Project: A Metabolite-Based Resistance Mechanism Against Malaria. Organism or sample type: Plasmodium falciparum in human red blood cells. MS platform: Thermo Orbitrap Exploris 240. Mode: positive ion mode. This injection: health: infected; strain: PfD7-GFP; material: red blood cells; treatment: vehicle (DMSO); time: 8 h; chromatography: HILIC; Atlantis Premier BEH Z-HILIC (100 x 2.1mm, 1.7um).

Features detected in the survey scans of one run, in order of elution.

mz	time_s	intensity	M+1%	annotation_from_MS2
90.9764	508	2.9e7	0
216.9224	508	1.6e7	2
80.9477	508	1.3e7	-
342.8682	508	1.8e6	-
410.8556	508	1.7e6	3
478.8429	508	1.2e6	4
344.8653	508	1.1e6	-
274.8810	508	8.8e5	-
402.8239	508	6.7e5	-
90.9764	509	2.8e7	0
64.0157	509	1.6e7	3
352.8971	509	5.0e6	4
420.8845	509	4.1e6	6
284.9097	509	2.6e6	4
546.8302	509	1.0e6	8
614.8174	509	7.1e5	9
488.8717	509	2.7e6	8
556.8589	509	1.9e6	9
624.8462	509	1.3e6	10
692.8336	509	8.6e5	12
226.9512	510	6.3e7	3
158.9639	510	1.3e7	3
362.9259	510	1.3e7	6
294.9385	510	9.7e6	5
430.9132	510	8.9e6	7
498.9006	510	5.3e6	7
566.8877	510	3.3e6	10
634.8751	510	1.9e6	11
702.8624	510	1.1e6	13
90.9765	511	2.7e7	1
770.8496	511	7.1e5	12
64.0157	513	1.1e7	-
111.0915	514	1.4e6	-	C6H11N2+
74.0963	515	9.0e6	-
203.2227	515	1.4e6	11	Spermine, C10H26N4 [M+H]+
74.0963	518	1.1e7	0
74.0963	519	1.2e7	0
64.0156	519	1.5e6	-
74.0963	521	1.2e7	-
74.0963	522	1.2e7	-
261.1441	523	1.3e6	11	gamma-Glutamylleucine, C11H20N2O5 [M+H]+
74.0963	526	1.2e7	4
132.0765	528	1.4e6	-	C4H10N3O2+
132.0654	529	1.9e6	-
74.0963	531	1.3e7	-
111.0915	533	1.4e6	-	C6H11N2+
132.0657	534	3.1e6	6
74.0963	534	1.3e7	-
262.1282	534	1.5e6	10	CAR 4:1;O2, C11H19NO6 [M+H]+
132.0765	535	3.8e7	-
90.0547	537	1.8e6	-	C3H8NO2+
170.0324	538	4.0e6	5
74.0963	539	1.3e7	-
133.0798	540	2.3e6	2
285.1278	540	2.0e6	7
416.1971	540	1.3e6	12
132.0766	541	5.0e7	0
263.1459	541	6.5e6	8	C8H19N6O4+
154.0585	541	3.6e6	5
74.0963	542	1.3e7	-
90.0548	542	2.5e6	3	C3H8NO2+
111.0915	543	1.2e6	-	C6H11N2+
120.0653	546	1.0e6	-	C4H10NO3+
263.0823	547	1.0e6	8	C8H20KN2O3S+
74.0963	547	1.2e7	-
111.0915	548	1.3e6	-	C6H11N2+
120.0653	552	2.0e6	5	C4H10NO3+
74.0963	553	1.3e7	0
74.0963	559	1.4e7	0
111.0915	560	1.3e6	-	C6H11N2+
74.0963	565	1.5e7	5
279.6858	566	1.3e6	33
279.0592	573	7.4e5	-
261.0875	574	1.9e7	8	C8H18N2O4S [M+Na]+
283.1430	574	6.0e6	9
297.1586	574	1.3e6	-
533.1234	575	1.8e6	-
501.1814	575	9.4e5	-
535.1180	575	8.7e5	-
745.2709	575	6.8e5	54
737.2839	576	1.3e7	30
515.1596	576	6.7e6	16	C16H36KN4O8S2+
534.1207	576	1.4e6	-
530.1151	577	2.0e6	17
771.2214	577	1.0e6	-
768.2128	577	8.6e5	21
753.2578	579	3.2e6	30
239.0884	580	6.2e5	-
239.1119	581	4.5e6	-
239.0954	581	2.4e6	-
239.1202	581	1.1e6	-
79.4785	581	8.7e5	-
715.3020	582	2.7e7	27
834.3510	582	1.8e6	72
239.1056	583	7.6e8	8
477.2038	583	1.7e8	17	C16H37N4O8S2+
240.1024	583	3.9e6	-
240.1053	583	3.7e6	-
853.3282	583	9.0e5	75
772.2205	583	8.3e5	-
845.3420	584	8.2e5	75
517.1559	585	8.4e5	24
499.1858	586	1.2e7	18
74.0963	586	8.8e6	-
284.1633	586	5.8e6	11
737.7856	586	1.1e6	36
277.0614	587	1.7e7	8
74.0963	591	1.4e7	-
111.0915	591	1.1e6	-	C6H11N2+
147.0762	591	1.1e6	-
220.1053	592	4.8e6	10
236.0793	592	3.3e6	10
198.1234	594	1.5e7	0
199.1267	594	1.5e6	4
263.0825	594	8.6e5	-	C8H20KN2O3S+
247.1083	594	6.3e5	8	C8H20N2NaO3S+
147.0762	595	1.1e7	-	Glutamine, C5H10N2O3 [M+H]+
130.0497	595	2.8e6	-
191.0400	597	7.9e5	5
185.0320	598	1.8e6	6
169.0581	599	2.4e6	6
147.0762	600	3.1e7	5	Glutamine, C5H10N2O3 [M+H]+
74.0963	600	1.3e7	-
130.0497	600	5.6e6	6
212.1390	600	1.1e6	11	C10H18N3O2+
84.0442	600	6.4e5	4
74.0963	604	1.4e7	-
133.0606	608	2.7e6	-
74.0963	609	1.4e7	-
111.0915	610	1.2e6	-	C6H11N2+
106.0497	611	7.1e5	-
133.0606	613	6.6e6	4
258.1098	614	1.4e7	9	C8H21NO6P+
280.0917	614	2.1e6	9	C8H20NO6P [M+Na]+
296.0656	614	2.0e6	8	C8H20NO6P [M+K]+
106.0497	616	1.4e6	4
111.0915	616	1.2e6	7	C6H11N2+
74.0964	618	1.3e7	-
74.0963	620	1.3e7	-
74.0963	622	1.4e7	-
74.0963	624	1.3e7	5
74.0963	625	1.3e7	5
111.0915	625	1.1e6	-	C6H11N2+
74.0963	629	1.3e7	-
111.0915	629	1.1e6	-	C6H11N2+
384.1873	633	6.3e5	17
74.0963	634	1.3e7	-
231.0972	634	2.5e6	9
230.1132	638	9.8e5	10
111.0915	639	1.0e6	-	C6H11N2+
111.0915	642	1.0e6	-	C6H11N2+
195.0795	642	6.1e5	6	C6H15N2O3S+
74.0963	643	1.4e7	0
176.1027	650	8.1e5	7	Citrulline, C6H13N3O3 [M+H]+
74.0963	652	1.2e7	-
203.1500	655	2.4e6	8	C8H19N4O2+
74.0963	657	1.3e7	-
198.1234	659	2.1e6	-
130.0497	659	2.0e6	5
84.0442	659	7.6e5	5	C4H6NO+
148.0602	660	2.7e7	0	glutamic acid, C5H9NO4 [M+H]+
149.0635	660	1.5e6	2
417.1974	660	6.1e6	17
74.0963	662	1.2e7	-
375.2232	663	2.5e6	16
74.0963	666	1.3e7	-
111.0915	669	9.1e5	-	C6H11N2+
74.0963	671	1.3e7	4
347.0936	676	1.6e6	10	C10H23N2O7S2+
198.1234	679	6.5e5	9
308.0907	680	8.3e6	11
330.0726	680	9.8e5	12
206.1516	681	6.1e5	27
74.0963	685	1.2e7	-
74.0963	687	1.2e7	-
74.0963	690	1.3e7	-
179.1282	699	2.1e6	-
74.0963	700	1.3e7	-
206.6533	701	1.1e6	-
74.0963	702	1.3e7	-
369.2490	702	5.9e6	19	C18H33N4O4+
185.1282	702	1.1e6	19
74.0963	704	1.3e7	5
206.1516	705	4.9e6	-
74.0963	707	1.3e7	5
111.0915	708	8.9e5	-	C6H11N2+
357.2491	709	3.3e7	18
74.0963	709	1.2e7	-
179.1282	710	6.9e6	18
214.6467	710	7.6e5	19
349.0539	711	1.0e7	11	Inosine-5'-monophosphate, C10H13N4O8P [M+H]+
371.0358	711	1.0e6	11
697.1004	711	8.0e5	22	C20H27N8O16P2+
137.0456	712	7.1e5	6	C5H5N4O+
134.0446	713	9.6e5	4	Aspartic acid, C4H7NO4 [M+H]+
74.0963	714	1.2e7	-
74.0963	719	1.2e7	-
156.0765	726	2.0e7	7	histidine, C6H9N3O2 [M+H]+
162.0966	726	3.0e6	-
146.1650	726	1.6e6	8	spermidine, C7H19N3 [M+H]+
178.0584	726	7.0e5	6
110.0711	726	6.5e5	6	C5H8N3+
111.0915	729	7.7e5	-	C6H11N2+
189.1594	733	4.2e7	0	Nepsilon,nepsilon,nepsilon-trimethyllysine, C9H20N2O2 [M+H]+
190.1627	733	4.2e6	4
123.0551	733	1.9e6	-
73.7910	736	1.4e6	-
686.0972	737	7.7e5	24
664.1154	738	3.5e7	25
123.0551	738	7.3e6	7
225.1264	738	7.7e5	8	C8H21N2O3S+
332.5614	738	6.1e5	21
73.7911	739	1.5e6	-
586.3367	739	7.2e5	53
74.0963	741	1.0e7	-
123.0551	743	8.0e6	-
484.2758	743	2.4e6	22
246.1808	744	4.0e6	13	C11H24N3O3+
74.0963	745	1.0e7	-
242.6416	745	4.7e6	24
74.0963	748	1.1e7	-
146.1649	748	1.8e6	-	spermidine, C7H19N3 [M+H]+
74.0963	751	1.1e7	-
74.0963	755	1.2e7	-
111.0915	756	7.6e5	-	C6H11N2+
276.1187	761	7.1e5	10	C10H18N3O6+
188.1755	765	1.3e6	9	N1-Acetylspermidine, C9H21N3O [M+H]+
123.0551	769	1.4e6	-	C6H7N2O+
146.1649	772	3.2e6	-	spermidine, C7H19N3 [M+H]+
244.1652	773	1.3e6	11	C11H22N3O3+
175.1186	776	1.2e7	-
146.1650	776	4.5e6	7	spermidine, C7H19N3 [M+H]+
74.0963	777	1.1e7	-
399.1440	777	2.0e6	17	S-adenosyl-L-methionine, C15H22N6O5S [M+H]+
473.1191	780	7.7e6	15	C14H27N4O10P2+
176.1157	784	1.5e6	7
175.1187	785	1.1e8	0
176.1219	785	7.4e6	3
181.1388	785	6.1e6	-
349.2301	785	1.0e6	13	C12H29N8O4+
123.0551	785	9.8e5	-
74.0963	787	9.1e6	-
74.0963	789	1.0e7	-
74.0963	791	9.9e6	-
74.0963	792	1.0e7	-
431.0721	795	8.6e5	11
123.0551	795	7.4e5	-	Nicotinamide, C6H6N2O [M+H]+
336.0474	796	2.4e6	12	C11H14NO9P [M+H]+
74.0963	797	1.0e7	-
74.0963	799	9.7e6	-
147.1126	799	3.0e6	-
84.0806	801	7.7e5	-
147.1127	804	1.5e7	6
184.0731	804	4.9e6	6	C5H15NO4P+
213.0980	804	2.7e6	8
130.0861	804	1.5e6	5
153.1327	804	1.4e6	-
74.0963	808	9.2e6	-
74.0963	811	9.1e6	-
74.0963	812	9.9e6	-
74.0963	814	9.6e6	-
74.0963	815	1.0e7	-
489.1140	816	1.1e6	16	Citicoline, C14H27N4O11P2 [M]+
133.0969	818	2.7e6	-
146.1649	821	2.1e6	-	spermidine, C7H19N3 [M+H]+
115.0864	821	1.1e6	-	C5H11N2O+
116.0704	822	2.6e6	-	C5H10NO2+
351.2056	822	8.2e5	13
146.1650	825	1.1e7	8	spermidine, C7H19N3 [M+H]+
74.0963	825	8.2e6	-
116.0704	825	6.3e6	5	C5H10NO2+
184.0730	825	4.6e6	-	C5H15NO4P+
115.0864	825	2.9e6	4	C5H11N2O+
225.1265	825	1.3e6	8	C8H21N2O3S+
357.2162	825	1.1e6	14
133.0970	826	2.6e7	6
70.0650	826	1.1e6	5
74.0963	827	8.8e6	-
74.0963	833	9.3e6	-
184.0730	837	4.0e6	-	C5H15NO4P+
447.0671	840	1.1e6	12
74.0963	845	9.0e6	-
74.0963	856	8.5e6	-
74.0963	859	8.8e6	-
665.0997	864	2.4e6	21
309.1652	870	1.8e6	13	C12H25N2O7+
74.0963	872	7.7e6	-
72.0806	872	5.1e6	-
72.0806	874	7.3e6	4
89.1071	874	4.3e6	5
74.0963	875	8.3e6	-
74.0963	903	6.9e6	-
74.0963	908	6.9e6	-
321.6998	938	9.7e5	29
890.4700	941	1.6e6	-
838.7764	941	6.1e5	46
759.3515	946	7.1e5	-
68.1291	947	9.0e5	-
890.5290	948	3.0e6	-
252.1627	948	1.1e6	29
843.4992	948	1.0e6	86
843.5553	948	8.4e5	-
889.8805	949	6.1e5	-
613.1585	950	2.4e7	22
891.0000	950	2.6e6	-
635.1404	950	1.1e6	25
68.1292	950	1.1e6	-
840.6107	950	7.1e5	87
890.0580	950	7.0e5	-
841.1669	951	5.1e6	13
890.6468	951	4.9e6	8
757.2512	951	2.6e6	9
757.1513	951	1.4e6	-
891.1178	951	1.4e6	-
757.5017	951	1.4e6	-
721.2398	951	9.5e5	-
799.4226	951	9.4e5	-
841.7787	951	8.1e5	73
890.5878	952	4.4e6	9
841.6116	952	2.6e6	-
893.1175	952	8.2e5	-
890.3521	952	6.3e5	54
891.2357	952	6.1e5	-
890.8233	953	5.0e6	-
340.0805	953	8.2e5	-
841.2225	954	6.2e6	-
890.7644	954	5.8e6	-
890.8822	954	5.3e6	-
841.1113	954	4.1e6	135
841.5560	954	3.5e6	-
890.9411	954	3.3e6	15
841.7227	954	1.2e6	-
759.4011	954	9.3e5	-
893.1762	954	6.7e5	-
841.3336	954	8.0e6	-
841.3891	954	6.8e6	-
890.4111	954	9.4e5	43
796.2104	954	8.0e5	-
889.7636	954	6.3e5	-
891.0589	955	1.8e6	-
757.1011	955	1.2e6	-
843.6665	955	9.0e5	-
757.5514	955	8.1e5	-
797.2642	956	3.4e6	-
797.3169	956	2.4e6	-
796.9482	960	3.8e6	-
757.4515	960	1.8e6	-
759.3008	960	8.1e5	-
799.2111	961	7.8e5	-
890.7056	962	5.1e6	-
841.2780	963	7.2e6	-
757.2011	963	2.1e6	12
797.4748	963	9.7e5	-
797.0009	964	4.7e6	-
799.3688	964	1.2e6	-
759.5013	964	8.2e5	-
356.0752	967	1.7e6	10
721.2874	967	8.7e5	-
840.3877	967	7.1e5	-
757.6016	968	6.8e5	-
841.6673	971	1.6e6	-
799.2638	974	9.9e5	-
797.5271	975	6.8e5	-
843.3867	976	6.2e5	-
841.0002	977	1.3e6	-
841.0557	978	2.5e6	-
759.4514	978	6.9e5	-
797.1588	979	4.7e6	-
841.5004	979	4.6e6	-
796.8430	979	1.8e6	-
840.4439	979	9.2e5	-
799.1050	979	6.9e5	-
797.4222	979	1.2e6	-
721.3827	979	9.0e5	-
843.4428	979	7.7e5	-
840.5549	979	6.8e5	-
840.3326	979	6.1e5	-
757.3012	980	2.6e6	-
797.2114	981	4.0e6	-
797.0534	982	4.9e6	-
796.8956	982	2.8e6	-
797.3696	983	1.8e6	-
757.0509	983	7.5e5	-
74.0963	986	4.7e6	-
757.4013	986	1.7e6	-
797.1062	987	5.3e6	-
757.3513	987	2.4e6	-
843.6106	988	8.6e5	-
799.1581	988	7.5e5	-
796.2102	996	7.1e5	-
721.3351	997	7.8e5	-
798.2101	999	1.1e6	77
891.9396	999	1.1e6	-
891.1762	999	7.9e5	-
842.7211	1000	1.3e6	-
843.7769	1000	9.6e5	-
893.3508	1000	7.4e5	-
796.4215	1000	6.4e5	-
842.5545	1001	2.2e6	-
891.9984	1001	1.5e6	-
